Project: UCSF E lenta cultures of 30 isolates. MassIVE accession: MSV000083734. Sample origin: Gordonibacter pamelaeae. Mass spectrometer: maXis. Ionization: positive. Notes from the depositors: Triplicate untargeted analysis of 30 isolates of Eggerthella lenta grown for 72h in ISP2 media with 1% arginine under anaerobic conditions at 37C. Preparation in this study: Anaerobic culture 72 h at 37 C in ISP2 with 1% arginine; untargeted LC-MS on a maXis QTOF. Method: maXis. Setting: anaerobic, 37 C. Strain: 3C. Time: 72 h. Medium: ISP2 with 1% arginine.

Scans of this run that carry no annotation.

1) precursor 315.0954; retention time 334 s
123.080=12
149.066=11
191.001=45
207.034=57
208.036=13
209.012=34
223.065=100
224.068=17
225.043=88
227.034=22
267.003=14
281.055=12
299.063=27
301.060=12

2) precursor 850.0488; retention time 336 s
227.928=12
228.913=11
245.934=13
299.924=9
319.936=8
453.698=9
459.225=8
563.344=9
563.969=10
675.990=14
807.934=8
808.006=100
809.008=10
850.058=10

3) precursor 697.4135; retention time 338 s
168.104=4
195.098=5
305.097=5
315.176=5
359.169=4
407.209=5
423.718=5
424.219=4
447.221=6
578.282=4
687.239=8
694.462=12
695.407=5
697.409=100

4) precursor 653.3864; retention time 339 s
111.081=3
137.093=4
139.010=3
143.058=4
155.030=5
183.104=4
209.060=4
221.114=3
227.090=5
256.109=3
386.437=4
607.384=4
650.450=7
653.389=100

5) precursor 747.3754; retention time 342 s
139.023=3
153.036=2
195.087=4
211.080=4
309.185=3
354.161=2
371.166=3
406.159=2
447.198=2
489.280=3
518.286=4
537.301=2
568.284=3
747.376=100

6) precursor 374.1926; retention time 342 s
109.065=5
149.097=5
151.019=5
162.103=3
179.051=5
211.075=4
263.019=4
285.091=3
286.014=4
287.012=5
342.168=7
344.169=3
367.206=4
374.192=100

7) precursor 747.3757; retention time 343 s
123.043=5
195.086=5
209.084=3
309.174=3
315.101=4
327.138=3
355.131=3
462.219=6
489.281=4
518.281=4
519.283=3
536.297=5
568.276=4
747.376=100

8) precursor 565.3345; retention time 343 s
97.066=8
123.043=10
131.978=7
178.130=10
207.102=7
242.034=10
253.136=8
277.145=9
281.136=7
282.289=7
312.053=9
321.180=8
431.229=7
565.338=100

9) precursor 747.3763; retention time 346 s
113.061=4
123.042=6
195.084=5
243.053=4
253.121=6
266.130=5
293.152=5
403.196=4
489.290=5
503.255=4
518.277=4
519.289=4
568.291=8
747.373=100

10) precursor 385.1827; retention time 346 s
123.042=17
162.971=19
167.054=19
191.001=79
207.034=79
209.013=26
223.063=100
225.045=85
248.988=25
253.109=22
281.052=23
299.061=21
383.164=22
385.182=26

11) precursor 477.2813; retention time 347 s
128.963=6
137.058=11
138.034=8
139.003=6
171.072=6
197.074=10
215.098=8
289.042=8
297.090=7
411.096=14
446.075=7
475.258=7
475.339=14
477.285=100

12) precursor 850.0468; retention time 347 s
121.064=6
137.058=9
189.047=6
223.093=9
225.927=8
232.924=6
299.260=15
299.925=8
455.240=8
558.319=6
675.993=8
808.000=100
809.015=12
850.051=12

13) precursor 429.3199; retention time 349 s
80.947=3
101.060=3
113.064=2
123.042=5
172.038=2
181.084=2
197.079=3
211.096=2
217.086=2
223.094=3
285.172=2
355.071=2
397.662=2
429.320=100

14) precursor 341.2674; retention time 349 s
97.062=8
100.112=6
113.059=8
123.043=7
123.083=8
137.057=8
137.133=5
138.064=5
163.143=6
183.100=5
261.105=8
281.099=5
282.285=7
341.270=100

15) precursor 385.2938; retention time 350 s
97.064=5
123.041=4
133.014=5
149.046=11
191.000=17
207.032=36
209.013=11
223.063=25
225.044=19
255.126=4
265.020=10
281.051=9
299.062=10
385.293=100

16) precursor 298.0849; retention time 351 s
123.078=12
192.982=10
203.001=15
207.034=19
225.040=9
248.993=35
265.025=17
266.997=24
268.004=22
281.051=100
282.053=16
283.039=20
284.033=24
296.157=9

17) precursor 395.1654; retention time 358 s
119.089=6
139.007=12
171.034=7
177.097=7
189.983=8
205.086=12
209.014=7
209.042=6
209.119=6
229.060=7
319.144=6
375.254=9
393.183=10
395.167=100

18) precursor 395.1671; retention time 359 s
111.010=4
117.071=5
121.067=6
127.074=4
137.046=4
163.110=5
183.065=7
209.073=6
219.110=6
251.132=6
285.052=5
303.067=5
393.148=7
395.168=100

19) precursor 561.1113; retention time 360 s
126.971=5
147.069=5
181.078=5
209.126=6
221.089=5
283.127=5
331.224=6
429.263=6
471.224=5
516.379=6
559.221=6
559.268=7
559.367=6
561.112=100

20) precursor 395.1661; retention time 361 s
95.084=11
123.044=11
149.044=10
191.108=9
193.082=22
193.166=10
225.061=11
265.087=10
267.062=10
289.166=9
380.329=9
393.216=10
393.251=10
395.169=100

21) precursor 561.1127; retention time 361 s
84.961=9
123.044=9
139.074=9
175.043=10
185.019=8
205.106=8
225.051=10
297.130=9
329.183=12
333.230=9
445.324=8
537.290=8
559.271=10
561.113=100

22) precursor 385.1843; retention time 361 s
136.047=12
137.059=15
149.046=30
153.053=13
167.059=14
179.070=20
191.000=48
207.033=88
223.068=43
225.044=100
248.984=14
281.050=18
299.064=20
385.189=27

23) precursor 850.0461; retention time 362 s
101.062=8
137.055=7
175.989=10
181.083=9
212.918=10
246.925=7
299.256=11
399.004=8
480.024=7
675.975=9
807.935=8
808.003=100
809.004=10
850.044=15

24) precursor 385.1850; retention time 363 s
91.055=25
121.064=29
123.039=30
164.986=31
191.001=100
197.075=24
207.035=70
209.014=32
210.009=24
223.063=63
225.042=92
237.109=25
299.059=27
328.159=27

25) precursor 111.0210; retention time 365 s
77.998=27
79.000=49
79.998=20
83.996=23
87.004=100
88.005=85
89.001=15
89.999=23
96.013=16
97.009=31
99.014=32
108.009=24
108.999=20
109.018=26

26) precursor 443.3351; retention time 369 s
95.087=15
111.122=11
112.053=13
121.061=25
123.043=25
175.118=11
197.064=11
197.119=18
222.877=12
254.103=13
255.125=11
385.271=11
441.422=12
443.333=100

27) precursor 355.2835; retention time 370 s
111.044=10
113.082=8
113.133=8
147.082=10
191.068=8
223.096=10
224.110=8
227.087=11
230.141=10
271.108=8
331.313=13
346.355=10
353.157=16
355.284=100

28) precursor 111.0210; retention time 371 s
79.000=38
83.997=26
87.003=100
88.005=47
89.000=22
90.003=12
92.999=10
96.008=21
97.009=51
98.000=34
99.010=16
99.955=14
100.016=17
106.015=31

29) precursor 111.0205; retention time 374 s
79.000=89
79.016=14
87.005=63
88.004=96
88.993=19
93.004=17
93.073=14
96.010=61
97.008=100
98.006=32
98.898=14
98.998=16
100.015=41
109.018=24

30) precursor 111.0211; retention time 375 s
77.038=11
77.999=39
78.999=20
79.993=11
83.994=13
87.004=34
88.005=100
89.003=12
97.010=24
98.005=11
98.994=21
100.016=21
106.013=21
107.014=14

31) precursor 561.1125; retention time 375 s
123.040=15
123.081=13
137.062=12
149.021=9
163.075=10
191.001=10
193.086=9
197.083=10
305.243=9
429.080=12
473.294=9
484.679=9
559.285=27
561.111=100

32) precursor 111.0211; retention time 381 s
77.999=28
78.999=50
79.997=13
82.996=10
83.997=31
84.995=7
87.004=37
88.004=100
89.003=20
91.007=7
97.010=33
98.001=36
100.013=14
106.015=9

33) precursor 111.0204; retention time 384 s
77.998=5
78.999=53
79.996=12
87.005=49
88.004=100
89.001=13
91.006=10
96.009=17
97.010=54
98.004=33
101.010=6
105.016=11
106.016=13
109.014=9

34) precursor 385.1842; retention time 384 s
123.040=26
137.060=36
167.055=29
191.003=100
207.039=41
209.012=27
223.066=73
225.043=76
227.022=24
265.020=26
281.054=23
295.039=23
299.063=22
385.188=27

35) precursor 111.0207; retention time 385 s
77.998=16
78.998=46
83.000=9
87.004=24
87.962=9
88.004=100
89.002=36
91.008=8
96.011=15
97.010=70
98.002=10
98.999=9
100.013=23
106.015=31

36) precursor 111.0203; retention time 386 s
77.999=12
78.999=19
82.996=18
83.999=16
87.004=39
88.004=100
89.004=23
96.010=7
97.010=93
98.003=17
99.016=11
100.012=22
106.015=6
109.015=8

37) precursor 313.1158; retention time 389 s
181.082=9
191.003=18
207.032=16
209.013=13
225.042=22
226.042=12
248.988=9
265.021=10
267.004=12
268.000=10
281.052=22
283.032=14
299.062=100
300.066=15

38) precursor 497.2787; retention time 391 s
103.054=10
105.067=12
107.049=11
137.058=12
137.093=11
193.079=11
198.008=11
235.130=11
293.141=10
295.152=16
339.145=11
368.175=10
495.211=14
497.279=100

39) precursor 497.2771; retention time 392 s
119.083=12
123.042=20
137.064=14
165.056=11
174.992=13
179.103=12
195.100=11
207.097=12
239.095=14
253.144=15
295.131=10
409.260=11
495.231=14
497.281=100

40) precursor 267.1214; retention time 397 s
81.068=15
83.086=15
97.065=15
123.044=15
136.056=22
139.010=20
155.083=15
177.164=19
179.067=18
181.047=16
215.147=16
225.111=15
249.261=16
267.123=100

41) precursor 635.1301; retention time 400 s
110.036=12
123.042=27
125.102=11
171.099=10
181.084=12
209.082=13
213.015=12
223.072=11
223.097=12
295.201=11
387.175=11
432.319=12
633.397=15
635.133=100

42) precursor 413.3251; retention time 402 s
101.060=11
123.040=27
127.049=12
142.942=11
167.074=12
181.014=13
197.079=30
203.147=12
206.081=12
251.090=16
323.147=13
369.259=14
411.094=22
413.325=100

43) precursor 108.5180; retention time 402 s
77.999=100
81.069=26
82.996=42
86.008=44
87.004=93
89.005=27
96.012=63
96.998=32
97.013=38
98.012=61

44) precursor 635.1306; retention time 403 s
113.112=7
141.092=6
150.103=7
169.089=6
179.109=7
186.114=7
195.068=7
301.060=6
329.160=11
377.234=7
633.311=8
633.372=7
633.407=8
635.132=100

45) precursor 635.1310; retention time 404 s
97.064=13
98.070=9
123.081=11
137.056=11
139.079=10
181.086=8
271.117=18
329.158=13
341.207=8
519.405=9
575.435=9
633.321=8
633.486=12
635.132=100

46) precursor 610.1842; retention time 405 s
123.043=17
221.088=17
223.061=15
239.099=27
250.968=28
251.126=22
266.996=23
285.013=18
299.059=33
345.147=15
355.072=100
356.075=30
373.073=18
418.992=26

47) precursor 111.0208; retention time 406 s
77.997=7
78.999=42
83.997=14
87.004=9
88.004=94
89.003=22
92.008=7
93.003=9
96.010=10
97.010=100
98.002=30
100.015=14
106.014=14
109.021=7

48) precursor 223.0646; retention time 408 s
123.008=10
128.899=11
137.965=11
164.985=16
178.970=10
179.140=9
191.005=35
192.001=26
200.967=11
207.033=100
209.012=17
209.028=25
210.015=22
223.066=85

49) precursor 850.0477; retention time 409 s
97.064=9
167.938=11
209.082=11
228.914=10
255.122=9
281.097=8
299.259=11
475.248=8
543.968=11
563.971=8
655.981=9
675.980=8
808.006=100
809.005=8

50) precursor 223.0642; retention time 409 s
91.056=8
119.017=7
165.990=12
182.947=7
182.970=7
190.012=8
191.003=24
192.001=8
197.053=7
200.973=10
207.033=100
208.031=11
212.939=7
223.064=71

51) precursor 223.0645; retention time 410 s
93.071=9
123.078=8
133.013=7
134.065=10
150.085=12
164.987=8
170.118=10
190.025=8
190.998=34
194.998=7
207.034=69
209.010=21
220.163=10
223.066=100

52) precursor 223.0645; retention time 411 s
97.024=20
97.065=16
133.012=19
160.098=19
177.092=16
182.966=27
189.021=16
191.002=98
198.994=20
207.033=86
208.036=30
209.011=47
209.032=44
223.064=100

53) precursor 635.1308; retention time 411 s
120.960=6
123.043=7
123.081=10
135.079=5
197.079=9
223.869=6
235.094=6
239.125=6
383.167=10
442.247=6
456.037=6
633.419=8
633.460=8
635.128=100

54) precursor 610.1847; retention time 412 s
147.069=29
149.044=23
207.034=22
221.087=48
225.046=18
239.096=24
266.998=22
281.048=19
285.015=30
286.007=21
299.060=68
355.070=100
356.074=55
610.192=27

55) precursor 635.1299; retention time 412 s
147.001=5
193.091=6
227.038=5
277.180=6
309.132=6
313.161=8
321.132=5
325.179=5
419.304=7
613.043=5
633.269=5
633.333=19
633.388=5
635.132=100

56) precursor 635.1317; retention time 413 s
97.066=6
111.083=5
123.042=6
138.062=4
179.068=4
197.114=4
225.106=4
237.113=5
281.131=5
327.148=4
354.749=4
633.380=5
633.419=6
635.129=100

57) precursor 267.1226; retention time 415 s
95.052=20
97.103=47
115.075=24
120.082=24
125.023=16
145.983=16
159.108=16
171.054=16
183.078=19
195.136=20
199.093=17
223.175=16
265.047=16
267.122=100

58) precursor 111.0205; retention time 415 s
79.000=28
79.996=9
83.996=10
87.005=7
88.005=100
89.003=23
93.002=9
97.010=96
98.002=20
98.998=5
100.012=10
101.009=5
106.015=23
107.012=6

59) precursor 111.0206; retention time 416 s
77.999=9
78.999=42
79.999=7
83.996=19
87.006=10
88.005=100
89.003=9
97.011=70
98.002=41
100.014=17
101.011=6
106.015=25
107.012=6
109.018=8

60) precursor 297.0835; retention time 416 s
99.044=29
190.999=26
209.011=28
225.038=32
248.987=52
265.022=100
267.004=46
279.234=35
281.051=84
282.048=34
282.283=32
295.112=87
295.152=28
295.161=38

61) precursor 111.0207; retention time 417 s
77.999=11
78.999=65
79.996=7
80.995=3
83.997=17
84.997=6
87.004=9
88.005=100
89.002=18
96.013=7
97.010=69
98.002=22
100.013=23
106.015=16

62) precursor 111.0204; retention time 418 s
78.999=82
79.997=9
83.997=8
87.005=11
88.004=94
89.003=26
91.007=12
93.003=21
97.010=100
98.002=30
98.999=8
100.014=19
106.015=14
109.018=7

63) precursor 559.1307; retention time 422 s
157.054=2
193.000=2
197.081=2
207.031=3
223.066=2
225.062=3
285.029=2
300.061=2
355.074=2
357.065=2
371.112=2
373.095=3
374.104=2
559.132=100

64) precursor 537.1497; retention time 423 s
191.003=19
207.032=30
223.064=32
225.045=32
226.042=12
248.990=10
266.999=24
268.982=10
281.052=30
285.012=28
299.061=22
355.070=100
356.073=30
371.103=47

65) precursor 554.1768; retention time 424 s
191.002=32
207.033=72
208.034=19
223.064=87
225.044=67
267.000=33
281.052=36
285.010=25
297.085=19
299.063=43
355.071=100
356.072=31
371.101=74
372.104=24

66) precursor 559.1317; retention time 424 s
207.032=2
209.029=1
223.065=2
225.048=1
227.041=1
267.001=1
283.048=1
301.060=1
355.073=1
356.073=1
357.071=3
358.071=1
373.099=2
559.133=100

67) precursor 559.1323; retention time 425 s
207.033=2
209.029=1
223.064=2
224.065=1
225.058=1
226.046=1
227.043=1
301.061=1
355.069=1
356.073=1
357.069=3
373.100=2
374.102=1
559.133=100

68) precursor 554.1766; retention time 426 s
191.001=15
207.033=44
223.065=79
224.066=14
225.044=40
267.000=22
281.051=19
297.083=21
299.063=32
355.072=100
356.072=25
357.073=18
371.103=76
372.102=29

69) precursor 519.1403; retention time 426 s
147.066=34
149.045=28
167.060=23
208.033=16
225.047=32
239.092=15
265.020=15
281.052=56
299.063=100
300.063=18
301.062=30
344.976=25
415.038=56
416.037=22

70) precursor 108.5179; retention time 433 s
77.999=71
81.937=29
83.928=25
86.007=48
87.004=100
98.953=28

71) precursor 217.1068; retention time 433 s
135.924=8
157.002=17
159.084=7
168.054=16
217.106=100

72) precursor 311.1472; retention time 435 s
85.065=17
85.103=17
137.056=42
137.095=20
149.137=17
165.048=18
168.867=17
181.086=53
182.056=19
197.079=17
211.870=18
229.092=17
309.134=100
311.146=33

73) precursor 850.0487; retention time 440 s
137.056=7
211.096=7
212.911=8
228.914=13
232.921=9
247.934=9
248.913=10
266.931=7
299.926=7
459.218=10
543.956=14
808.003=100
809.020=16
850.038=11

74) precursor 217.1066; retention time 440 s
92.902=4
128.984=10
135.925=9
159.057=9
177.061=6
182.091=9
217.106=100

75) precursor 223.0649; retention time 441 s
144.976=24
153.951=17
156.980=26
162.963=21
182.962=31
189.022=30
189.974=24
191.006=64
194.996=29
200.979=34
207.032=100
209.017=27
210.008=18
223.066=82

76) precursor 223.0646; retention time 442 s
114.947=9
125.965=8
128.952=9
141.946=9
159.949=13
171.127=12
174.992=11
183.964=9
191.001=38
200.972=11
207.034=100
208.031=10
209.014=46
223.065=41

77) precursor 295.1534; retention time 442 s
95.044=17
95.084=14
123.041=16
131.084=15
165.165=14
191.001=31
191.999=17
239.111=19
248.993=18
254.971=16
265.019=19
281.030=16
293.132=37
295.154=100

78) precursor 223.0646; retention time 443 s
102.950=10
110.105=13
121.099=10
124.083=10
138.965=9
161.136=9
168.965=10
170.942=9
182.963=10
191.002=46
197.131=15
207.033=100
208.030=17
223.064=50

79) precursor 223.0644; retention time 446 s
84.938=14
119.084=13
130.944=25
137.014=11
145.050=13
191.001=65
192.003=26
200.975=18
207.034=100
207.116=12
208.033=54
209.032=14
211.921=12
223.064=39

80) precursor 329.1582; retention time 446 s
80.022=26
83.084=19
93.071=23
97.064=39
99.084=18
137.056=38
138.060=18
171.992=18
197.083=36
211.139=21
251.160=20
327.144=22
327.245=33
329.155=100

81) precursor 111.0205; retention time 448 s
78.999=32
79.996=13
83.997=15
87.004=8
88.004=100
89.001=14
93.002=8
97.010=84
98.001=34
100.013=9
101.012=5
106.014=7
107.014=6
109.018=5

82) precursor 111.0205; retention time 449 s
78.999=51
79.998=9
83.876=2
83.996=8
88.004=100
89.003=23
91.007=7
97.010=89
98.003=24
100.014=29
101.012=6
106.014=15
109.016=5
111.020=4

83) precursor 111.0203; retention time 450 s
78.999=43
79.996=12
83.996=14
88.005=100
89.002=19
91.009=6
93.001=10
97.010=69
98.003=28
98.997=7
100.014=20
101.011=5
106.016=27
109.019=10

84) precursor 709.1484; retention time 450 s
123.043=19
137.063=9
138.064=9
151.041=9
181.080=16
205.980=8
283.154=8
303.068=11
307.098=10
370.152=9
383.200=13
387.198=10
403.207=9
709.150=100

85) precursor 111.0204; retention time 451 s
78.999=63
79.998=10
83.998=7
84.996=7
88.004=92
89.002=29
93.003=4
97.010=100
98.006=45
98.998=4
100.014=34
101.006=6
106.014=17
111.023=7

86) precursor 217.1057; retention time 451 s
97.067=5
128.961=5
133.939=8
148.109=7
148.959=6
167.102=6
175.087=5
181.167=7
193.003=11
193.056=7
217.106=100

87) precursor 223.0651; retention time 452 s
84.928=15
111.944=17
121.104=20
135.119=16
139.096=17
164.987=16
172.055=16
191.002=100
200.974=19
207.034=76
208.036=32
209.010=67
209.128=16
223.062=42

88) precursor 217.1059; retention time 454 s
98.963=10
99.043=8
115.965=6
117.068=9
121.030=8
124.082=5
135.925=6
147.078=8
157.086=8
176.955=11
192.969=6
201.045=7
204.998=6
217.103=100

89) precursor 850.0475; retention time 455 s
123.041=20
137.057=23
138.056=12
154.999=12
197.079=15
245.937=25
299.928=12
385.191=18
413.170=12
483.177=10
675.969=16
695.982=17
808.007=100
809.009=28

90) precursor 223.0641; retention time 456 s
85.029=11
96.938=15
100.117=12
101.055=13
141.934=19
153.960=22
190.024=16
191.002=19
192.001=12
200.979=16
206.127=13
207.033=100
209.008=23
223.068=54

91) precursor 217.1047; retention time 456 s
109.065=14
111.038=9
115.065=10
115.965=6
122.104=12
126.965=9
133.929=16
135.931=12
217.104=100
